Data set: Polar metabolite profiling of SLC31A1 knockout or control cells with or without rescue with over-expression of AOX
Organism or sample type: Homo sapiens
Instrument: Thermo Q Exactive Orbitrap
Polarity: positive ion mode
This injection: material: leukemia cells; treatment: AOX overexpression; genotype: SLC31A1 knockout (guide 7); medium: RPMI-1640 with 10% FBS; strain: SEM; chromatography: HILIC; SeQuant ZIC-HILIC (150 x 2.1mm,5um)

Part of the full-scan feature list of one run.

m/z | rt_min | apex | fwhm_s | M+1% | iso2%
458.130 | 10.79 | 5.2e4 | 9 | - | -
597.999 | 10.79 | 4.9e4 | 17 | - | -
253.032 | 10.79 | 3.8e4 | 8 | - | -
150.055 | 10.79 | 3.4e4 | 8 | - | -
391.043 | 10.81 | 1.0e5 | 14 | - | -
97.027 | 10.81 | 8.4e4 | 23 | - | -
570.997 | 10.81 | 6.2e4 | 17 | - | -
567.060 | 10.81 | 6.1e4 | 9 | - | -
746.095 | 10.81 | 5.2e4 | 14 | - | -
381.082 | 10.84 | 2.4e5 | 23 | - | -
508.002 | 10.84 | 2.3e5 | 18 | - | -
468.004 | 10.84 | 1.2e5 | 17 | - | -
463.107 | 10.84 | 1.1e5 | 46 | - | -
809.006 | 10.84 | 8.1e4 | 8 | - | -
399.103 | 10.84 | 7.4e4 | 17 | - | -
316.065 | 10.84 | 5.3e4 | 98 | - | -
231.097 | 10.86 | 2.3e5 | 6 | - | -
97.028 | 10.86 | 1.6e5 | 17 | - | -
480.098 | 10.86 | 1.1e5 | 18 | - | -
292.066 | 10.86 | 6.8e4 | 49 | - | -
529.971 | 10.86 | 6.4e4 | 21 | - | -
448.972 | 10.86 | 6.0e4 | 12 | - | -
164.128 | 10.86 | 6.0e4 | 50 | - | -
634.997 | 10.86 | 5.7e4 | 17 | - | -
404.059 | 10.86 | 5.6e4 | 35 | - | -
176.038 | 10.86 | 5.3e4 | 11 | - | -
442.964 | 10.86 | 5.2e4 | 11 | - | -
830.989 | 10.86 | 3.8e4 | 8 | - | -
317.060 | 10.86 | 3.8e4 | 14 | - | -
444.378 | 10.86 | 3.7e4 | 57 | - | -
162.055 | 10.86 | 3.7e4 | 381 | - | -
337.019 | 10.86 | 3.6e4 | 15 | - | -
143.082 | 10.86 | 3.3e4 | 11 | - | -
463.071 | 10.89 | 2.6e5 | 17 | 21 | -
310.076 | 10.89 | 8.6e4 | 67 | - | -
164.056 | 10.89 | 6.3e4 | 32 | - | -
363.067 | 10.89 | 4.1e4 | 18 | - | -
116.107 | 10.89 | 4.0e4 | 263 | - | -
280.066 | 10.91 | 1.5e5 | 17 | - | -
485.053 | 10.91 | 9.6e4 | 17 | - | -
768.060 | 10.91 | 6.1e4 | 11 | - | -
461.358 | 10.91 | 5.7e4 | 81 | - | -
353.093 | 10.91 | 4.6e4 | 6 | - | -
426.090 | 10.91 | 4.5e4 | 9 | - | -
260.197 | 10.91 | 4.3e4 | 11 | - | -
132.102 | 10.91 | 3.9e4 | 38 | - | -
159.040 | 10.94 | 2.8e5 | 12 | - | -
386.046 | 10.94 | 1.8e5 | 14 | - | -
370.096 | 10.94 | 1.1e5 | 35 | - | -
88.039 | 10.94 | 1.0e5 | 11 | - | -
359.069 | 10.94 | 5.8e4 | 15 | - | -
538.084 | 10.94 | 5.5e4 | 8 | - | -
291.032 | 10.94 | 4.8e4 | 17 | - | -
442.041 | 10.94 | 3.9e4 | 8 | - | -
176.092 | 10.94 | 3.2e4 | 8 | - | -
303.047 | 10.96 | 3.2e5 | 14 | - | -
247.056 | 10.96 | 1.6e5 | 12 | - | -
538.141 | 10.96 | 4.7e4 | 63 | - | -
333.043 | 10.99 | 1.5e5 | 44 | - | -
319.113 | 10.99 | 6.8e4 | 12 | - | -
321.057 | 10.99 | 5.2e4 | 11 | - | -
343.039 | 10.99 | 5.1e4 | 9 | - | -
334.087 | 10.99 | 3.8e4 | 12 | - | -
464.138 | 10.99 | 3.4e4 | 12 | - | -
475.068 | 11.02 | 2.5e5 | 18 | 16 | -
524.124 | 11.02 | 2.1e5 | 17 | 20 | -
435.075 | 11.02 | 1.3e5 | 31 | - | -
229.045 | 11.02 | 8.1e4 | 15 | - | -
375.052 | 11.02 | 7.9e4 | 29 | - | -
503.102 | 11.02 | 7.6e4 | 69 | - | -
212.067 | 11.02 | 6.6e4 | 14 | - | -
394.095 | 11.02 | 5.7e4 | 57 | - | -
491.044 | 11.02 | 5.4e4 | 12 | - | -
372.091 | 11.02 | 3.1e4 | 17 | - | -
375.113 | 11.04 | 1.8e5 | 12 | - | -
498.145 | 11.04 | 7.3e4 | 28 | - | -
261.037 | 11.04 | 3.6e4 | 9 | - | -
172.116 | 11.04 | 3.4e4 | 21 | - | -
175.181 | 11.04 | 3.1e4 | 15 | - | -
457.058 | 11.04 | 3.0e4 | 12 | - | -
445.977 | 11.04 | 2.8e4 | 11 | - | -
243.050 | 11.07 | 2.5e5 | 17 | 12 | -
381.042 | 11.07 | 2.4e5 | 12 | - | -
325.076 | 11.07 | 1.8e5 | 14 | - | -
452.102 | 11.07 | 9.3e4 | 101 | - | -
379.086 | 11.07 | 7.4e4 | 139 | - | -
462.145 | 11.07 | 6.0e4 | 17 | - | -
463.088 | 11.07 | 5.3e4 | 8 | - | -
425.083 | 11.07 | 5.0e4 | 14 | - | -
559.197 | 11.07 | 4.3e4 | 11 | - | -
153.018 | 11.07 | 4.2e4 | 12 | - | -
387.051 | 11.07 | 3.8e4 | 20 | - | -
196.982 | 11.07 | 3.3e4 | 15 | - | -
241.034 | 11.07 | 3.0e4 | 14 | - | -
179.034 | 11.07 | 2.6e4 | 11 | - | -
327.079 | 11.09 | 3.2e5 | 12 | - | -
388.144 | 11.09 | 1.9e5 | 15 | - | -
350.155 | 11.09 | 1.7e5 | 11 | - | -
330.081 | 11.09 | 7.9e4 | 17 | - | -
343.053 | 11.09 | 7.0e4 | 12 | - | -
